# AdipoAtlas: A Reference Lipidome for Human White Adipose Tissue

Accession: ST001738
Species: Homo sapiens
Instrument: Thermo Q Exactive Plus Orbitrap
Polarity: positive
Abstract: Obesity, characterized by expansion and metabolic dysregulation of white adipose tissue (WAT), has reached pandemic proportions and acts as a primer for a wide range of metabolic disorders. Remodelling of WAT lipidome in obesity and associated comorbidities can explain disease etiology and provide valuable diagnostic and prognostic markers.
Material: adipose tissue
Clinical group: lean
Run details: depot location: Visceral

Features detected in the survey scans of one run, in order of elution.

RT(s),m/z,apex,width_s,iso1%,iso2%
53,177.112,2.3e6,2,-,-
53,279.144,2.3e6,6,-,-
53,191.023,2.1e6,6,-,-
53,770.526,2.0e6,2,-,-
53,484.473,2.0e6,2,-,-
53,714.536,1.9e6,3,39,-
53,400.254,1.8e6,2,19,-
53,293.091,1.8e6,7,19,-
53,233.079,1.7e6,2,-,-
53,386.238,1.7e6,6,-,-
53,694.404,1.5e6,2,36,-
53,628.500,1.4e6,2,37,-
53,740.552,1.3e6,2,-,-
53,431.384,1.2e6,3,-,-
53,620.437,1.2e6,2,-,-
53,660.480,1.1e6,6,-,-
53,207.149,1.1e6,7,-,-
53,316.321,1.1e6,6,-,-
53,500.270,1.0e6,2,-,-
53,430.368,1.0e6,6,36,-
53,296.170,9.8e5,9,-,-
53,568.530,9.7e5,3,-,-
53,445.408,9.4e5,3,-,-
53,616.454,9.4e5,2,-,-
53,561.416,9.1e5,7,61,-
53,656.531,8.1e5,2,-,-
53,394.316,8.0e5,6,-,-
53,902.818,7.4e5,2,-,-
53,798.557,7.2e5,2,-,-
53,539.403,6.6e5,8,-,-
53,281.248,6.5e5,7,-,-
53,295.191,6.3e5,9,-,-
53,625.440,6.1e5,8,-,-
53,176.982,5.5e5,13,-,-
53,270.218,5.4e5,5,-,-
53,843.588,5.2e5,3,-,-
53,301.141,5.0e5,4,-,-
54,452.322,6.4e5,6,-,-
54,402.277,5.9e5,3,-,-
54,161.082,2.5e6,4,-,-
54,165.077,2.5e6,4,-,-
54,179.093,1.3e6,5,-,-
54,152.082,1.3e6,4,-,-
54,156.077,5.1e5,5,-,-
55,216.086,2.6e6,11,-,-
55,314.217,2.4e6,7,13,-
55,299.258,1.3e6,5,-,-
55,438.306,1.2e6,12,-,-
55,326.085,8.6e5,4,-,-
55,181.107,5.9e5,10,-,-
56,297.243,1.2e6,10,-,-
56,195.119,1.1e6,4,-,-
56,305.160,7.0e5,7,-,-
56,233.150,5.1e5,9,-,-
56,663.429,3.3e6,2,-,-
56,377.178,1.9e6,4,-,-
56,547.381,1.6e6,2,-,-
56,791.475,1.5e6,2,-,-
56,747.449,1.0e6,3,-,-
56,738.430,8.6e5,3,-,-
57,658.510,3.6e6,6,39,8
57,678.479,2.2e6,4,40,-
57,444.281,2.1e6,8,22,-
57,758.562,1.9e6,4,36,-
57,814.552,1.9e6,6,46,-
57,784.578,1.0e6,6,43,-
57,672.526,8.3e5,6,36,-
57,664.464,7.3e5,4,-,-
57,842.583,7.2e5,4,-,-
57,700.557,6.6e5,4,-,-
57,537.330,5.9e5,9,-,-
57,583.429,4.9e5,6,-,-
57,323.170,2.9e6,12,20,-
57,424.792,1.7e6,13,-,-
57,293.175,1.6e6,6,23,-
57,858.579,1.6e6,11,-,-
57,389.276,1.4e6,6,-,-
57,268.176,1.3e6,7,-,-
57,225.133,1.3e6,10,-,-
57,195.138,1.2e6,9,-,-
57,218.007,8.2e5,8,-,-
57,345.152,8.0e5,10,-,-
57,271.227,7.4e5,5,-,-
57,330.212,7.0e5,9,-,-
57,195.128,5.4e5,9,-,-
58,462.394,3.7e6,11,36,-
58,277.105,2.5e6,9,-,-
58,153.066,2.0e6,8,-,-
58,337.117,1.4e6,7,-,-
58,430.265,1.2e6,9,-,-
58,279.232,1.1e6,10,-,-
58,159.008,9.8e5,6,-,-
58,506.457,6.8e5,11,-,-
58,438.808,6.7e5,11,-,-
58,230.212,5.1e5,9,-,-
58,219.005,5.1e5,6,-,-
58,461.333,5.0e5,8,-,-
59,295.227,1.1e6,10,-,-
59,200.034,6.5e5,8,-,-
59,487.845,4.9e5,9,-,-
